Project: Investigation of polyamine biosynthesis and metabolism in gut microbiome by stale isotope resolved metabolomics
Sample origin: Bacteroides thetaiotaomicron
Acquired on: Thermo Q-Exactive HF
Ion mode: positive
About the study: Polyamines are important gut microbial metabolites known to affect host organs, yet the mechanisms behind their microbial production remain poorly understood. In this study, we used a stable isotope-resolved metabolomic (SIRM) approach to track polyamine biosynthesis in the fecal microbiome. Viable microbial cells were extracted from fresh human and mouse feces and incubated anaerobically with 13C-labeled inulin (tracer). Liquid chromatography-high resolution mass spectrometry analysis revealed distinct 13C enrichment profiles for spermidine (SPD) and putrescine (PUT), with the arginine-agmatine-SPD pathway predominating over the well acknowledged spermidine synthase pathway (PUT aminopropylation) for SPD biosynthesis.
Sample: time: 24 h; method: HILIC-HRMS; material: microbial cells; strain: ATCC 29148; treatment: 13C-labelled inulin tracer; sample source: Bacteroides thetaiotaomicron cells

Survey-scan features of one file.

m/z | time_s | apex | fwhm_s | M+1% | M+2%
116.0708 | 315 | 1.3e6 | 3 | 9 | -
138.0428 | 315 | 1.1e6 | 15 | - | -
313.1251 | 315 | 5.0e5 | 15 | - | -
243.0974 | 315 | 4.7e5 | 23 | - | -
100.0396 | 315 | 4.4e5 | 25 | - | -
113.1075 | 315 | 2.7e5 | 61 | - | -
380.1672 | 315 | 8.5e5 | 12 | 18 | -
132.0959 | 315 | 7.7e5 | 12 | - | -
142.0625 | 315 | 3.0e5 | 11 | - | -
675.6750 | 315 | 2.6e5 | 22 | - | -
60.0451 | 316 | 5.1e5 | 31 | - | -
132.1129 | 316 | 2.5e5 | 11 | - | -
243.1337 | 316 | 2.4e5 | 16 | - | -
157.0607 | 317 | 1.0e6 | 19 | - | -
150.1124 | 317 | 4.9e5 | 15 | - | -
133.0607 | 317 | 2.9e5 | 22 | - | -
480.2082 | 317 | 2.8e5 | 19 | - | -
137.0394 | 317 | 5.3e5 | 13 | - | -
137.0404 | 317 | 5.1e5 | 5 | - | -
366.3727 | 317 | 3.4e5 | 31 | - | -
132.0971 | 318 | 7.8e5 | 5 | - | -
262.1477 | 318 | 3.8e5 | 21 | - | -
304.8742 | 318 | 2.6e5 | 4 | - | -
240.1089 | 318 | 2.2e5 | 15 | - | -
231.0974 | 318 | 4.2e5 | 28 | - | -
487.2506 | 318 | 3.5e5 | 9 | 33 | -
259.1287 | 318 | 2.7e5 | 25 | - | -
212.1028 | 319 | 3.0e6 | 15 | - | -
148.0967 | 319 | 2.8e6 | 20 | 9 | -
175.0712 | 319 | 2.4e6 | 26 | 8 | -
310.3099 | 319 | 5.3e5 | 68 | - | -
397.1825 | 319 | 2.5e5 | 14 | - | -
269.1368 | 319 | 2.4e5 | 17 | - | -
210.0984 | 320 | 5.9e5 | 10 | - | -
158.0447 | 320 | 5.5e5 | 28 | - | -
262.1283 | 320 | 5.4e5 | 18 | - | -
118.0500 | 320 | 3.4e5 | 22 | - | -
261.1443 | 320 | 3.0e6 | 41 | - | -
568.2718 | 320 | 3.6e5 | 21 | - | -
486.2302 | 321 | 4.9e5 | 16 | - | -
